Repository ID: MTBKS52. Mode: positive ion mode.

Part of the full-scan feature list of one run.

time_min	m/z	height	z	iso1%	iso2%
17.43	659.614	5.2e1	-	-	-
17.43	670.617	4.4e1	-	-	-
17.43	730.671	4.1e1	-	-	-
17.43	520.475	4.0e1	-	-	-
17.43	597.501	2.9e1	-	-	-
17.43	557.479	2.7e1	-	-	-
17.43	103.957	2.5e1	-	-	-
17.43	408.358	1.9e1	-	-	-
17.44	638.626	7.5e1	-	-	-
17.44	688.647	6.3e1	-	-	-
17.44	581.576	5.0e1	-	-	-
17.44	712.648	4.6e1	-	-	-
17.44	586.514	4.2e1	-	-	-
17.44	686.428	4.0e1	-	-	-
17.44	816.649	3.2e1	-	-	-
17.44	478.440	1.7e1	-	-	-
17.45	619.582	6.3e1	-	-	-
17.45	602.548	6.0e1	-	-	-
17.45	577.539	5.6e1	-	-	-
17.45	548.502	5.5e1	-	-	-
17.45	625.634	3.8e1	-	-	-
17.45	696.643	5.0e1	-	-	-
17.45	406.328	2.9e1	-	-	-
17.45	685.191	2.8e1	-	-	-
17.45	556.443	2.6e1	-	-	-
17.45	479.431	1.6e1	-	-	-
17.46	565.529	5.5e1	-	-	-
17.46	694.673	5.1e1	-	-	-
17.46	642.574	5.0e1	-	-	-
17.46	657.596	4.5e1	-	-	-
17.46	683.606	4.1e1	-	-	-
17.46	561.504	3.9e1	-	-	-
17.46	496.456	3.3e1	-	-	-
17.46	509.472	2.8e1	-	-	-
17.46	541.544	2.3e1	-	-	-
17.47	624.616	7.4e1	-	-	-
17.47	550.526	7.1e1	-	-	-
17.47	674.642	6.4e1	-	-	-
17.47	589.537	5.6e1	-	-	-
17.47	523.491	3.8e1	-	-	-
17.47	558.477	2.8e1	-	-	-
17.47	555.563	2.7e1	-	-	-
17.48	728.632	6.8e1	-	-	-
17.48	704.669	6.4e1	-	-	-
17.48	688.661	5.8e1	-	-	-
17.48	524.504	5.4e1	-	-	-
17.48	575.515	5.0e1	-	-	-
17.48	684.619	4.7e1	-	-	-
17.48	326.342	4.6e1	-	-	-
17.48	663.649	4.6e1	-	-	-
17.49	731.428	7.4e1	-	-	-
17.49	649.621	5.6e1	-	-	-
17.49	675.644	5.1e1	-	-	-
17.49	522.486	3.8e1	-	-	-
17.49	528.548	2.6e1	-	-	-
17.49	273.167	2.4e1	-	-	-
17.50	576.535	7.6e1	-	-	-
17.50	581.579	4.8e1	-	-	-
17.50	600.528	4.4e1	-	-	-
17.50	627.559	3.1e1	-	-	-
17.50	491.413	1.8e1	-	-	-
17.50	582.567	7.0e1	-	-	-
17.50	552.546	6.8e1	-	-	-
17.50	595.583	6.4e1	-	-	-
17.50	563.517	5.0e1	-	-	-
17.50	560.505	4.6e1	-	-	-
17.50	546.482	3.8e1	-	-	-
17.50	570.473	3.2e1	-	-	-
17.50	533.480	2.8e1	-	-	-
17.50	759.690	2.3e1	-	-	-
17.50	544.467	2.2e1	-	-	-
17.50	785.655	1.8e1	-	-	-
17.50	747.730	1.6e1	-	-	-
17.51	562.520	7.1e1	-	-	-
17.51	637.626	6.4e1	-	-	-
17.51	619.574	5.7e1	-	-	-
17.51	645.590	5.7e1	-	-	-
17.51	565.543	4.4e1	-	-	-
17.51	657.577	4.4e1	-	-	-
17.51	583.591	3.9e1	-	-	-
17.52	605.570	7.0e1	-	-	-
17.52	676.664	6.8e1	-	-	-
17.52	690.667	6.5e1	-	-	-
17.52	700.648	5.8e1	-	-	-
17.52	681.629	4.6e1	-	-	-
17.52	668.611	4.3e1	-	-	-
17.52	661.467	3.5e1	-	-	-
17.52	556.568	3.0e1	-	-	-
17.52	484.487	2.0e1	-	-	-
17.52	261.131	1.9e1	-	-	-
17.53	647.610	7.5e1	-	-	-
17.53	635.618	7.0e1	-	-	-
17.53	631.576	5.6e1	-	-	-
17.53	615.550	5.1e1	-	-	-
17.53	701.682	2.7e1	-	-	-
17.53	498.501	2.7e1	-	-	-
17.54	605.560	6.0e1	-	-	-
17.54	619.590	5.9e1	-	-	-
17.54	536.502	5.6e1	-	-	-
17.54	694.690	4.9e1	-	-	-
17.54	573.501	3.8e1	-	-	-
17.54	763.520	3.6e1	-	-	-
17.54	547.490	3.0e1	-	-	-
17.54	391.288	2.0e1	-	-	-
17.54	619.443	1.8e1	-	-	-
17.55	658.600	7.1e1	-	-	-
17.55	652.652	6.4e1	-	-	-
17.55	182.192	5.8e1	-	-	-
17.55	613.524	4.2e1	-	-	-
17.55	598.513	3.5e1	-	-	-
17.55	597.508	3.1e1	-	-	-
17.55	533.472	3.1e1	-	-	-
17.55	519.452	2.8e1	-	-	-
17.55	725.668	2.7e1	-	-	-
17.55	507.453	2.3e1	-	-	-
17.55	506.442	2.0e1	-	-	-
17.56	582.580	7.7e1	-	-	-
17.56	638.644	6.3e1	-	-	-
17.56	522.493	4.5e1	-	-	-
17.56	557.445	3.6e1	-	-	-
17.56	102.087	2.7e1	-	-	-
17.56	554.558	5.0e1	-	-	-
17.56	629.571	4.5e1	-	-	-
17.56	703.683	3.6e1	-	-	-
17.56	406.321	3.2e1	-	-	-
17.56	712.659	3.0e1	-	-	-
17.56	446.307	1.3e1	-	-	-
17.57	656.600	4.9e1	-	-	-
17.57	443.319	3.1e1	-	-	-
17.57	313.235	2.5e1	-	-	-
17.58	128.143	6.7e1	-	-	-
17.58	568.572	6.6e1	-	-	-
17.58	562.520	5.7e1	-	-	-
17.58	530.456	2.7e1	-	-	-
17.58	487.370	2.5e1	-	-	-
17.58	112.092	2.3e1	-	-	-
17.58	833.651	2.1e1	-	-	-
17.58	484.369	1.6e1	-	-	-
17.59	566.549	6.3e1	-	-	-
17.59	102.128	5.1e1	-	-	-
17.59	720.678	5.0e1	-	-	-
17.59	702.660	4.6e1	-	-	-
17.59	710.674	4.3e1	-	-	-
17.59	145.987	4.0e1	-	-	-
17.59	549.492	3.5e1	-	-	-
17.59	445.314	3.0e1	-	-	-
17.59	532.482	2.9e1	-	-	-
17.59	493.439	1.7e1	-	-	-
17.59	775.739	1.5e1	-	-	-
17.60	616.570	5.6e1	-	-	-
17.60	685.438	3.3e1	-	-	-
17.60	738.678	3.3e1	-	-	-
17.60	143.155	2.3e1	-	-	-
17.60	116.108	2.1e1	-	-	-
17.60	304.976	1.6e1	-	-	-
17.61	732.696	4.7e1	-	-	-
17.61	559.486	3.8e1	-	-	-
17.61	573.491	3.3e1	-	-	-
17.61	469.918	2.2e1	-	-	-
17.61	663.651	5.3e1	-	-	-
17.61	536.513	4.6e1	-	-	-
17.61	567.560	4.4e1	-	-	-
17.61	691.503	3.6e1	-	-	-
17.61	129.989	3.5e1	-	-	-
17.61	765.540	3.5e1	-	-	-
17.61	733.610	2.8e1	-	-	-
17.61	707.471	2.4e1	-	-	-
17.62	664.650	7.7e1	-	-	-
17.62	706.671	6.7e1	-	-	-
17.62	602.549	5.4e1	-	-	-
17.62	141.140	5.4e1	-	-	-
17.62	265.965	5.2e1	-	-	-
17.62	714.653	4.8e1	-	-	-
17.62	614.549	4.8e1	-	-	-
17.62	711.638	3.4e1	-	-	-
17.62	712.638	3.3e1	-	-	-
17.62	709.485	2.9e1	-	-	-
17.62	717.685	2.4e1	-	-	-
17.63	670.618	5.0e1	-	-	-
17.63	497.482	2.3e1	-	-	-
17.63	380.340	2.2e1	-	-	-
17.64	640.597	7.1e1	-	-	-
17.64	635.619	6.7e1	-	-	-
17.64	700.640	5.3e1	-	-	-
17.64	575.520	5.2e1	-	-	-
17.64	643.583	5.0e1	-	-	-
17.64	730.676	4.6e1	-	-	-
17.64	522.486	4.4e1	-	-	-
17.64	158.964	4.2e1	-	-	-
17.64	508.477	2.8e1	-	-	-
17.64	741.686	2.4e1	-	-	-
17.64	362.935	2.2e1	-	-	-
17.64	745.604	1.8e1	-	-	-
17.64	134.999	1.8e1	-	-	-
17.65	624.623	7.7e1	-	-	-
17.65	226.952	6.8e1	-	-	-
17.65	674.628	6.5e1	-	-	-
17.65	588.537	6.4e1	-	-	-
17.65	708.502	5.1e1	-	-	-
17.65	734.698	5.0e1	-	-	-
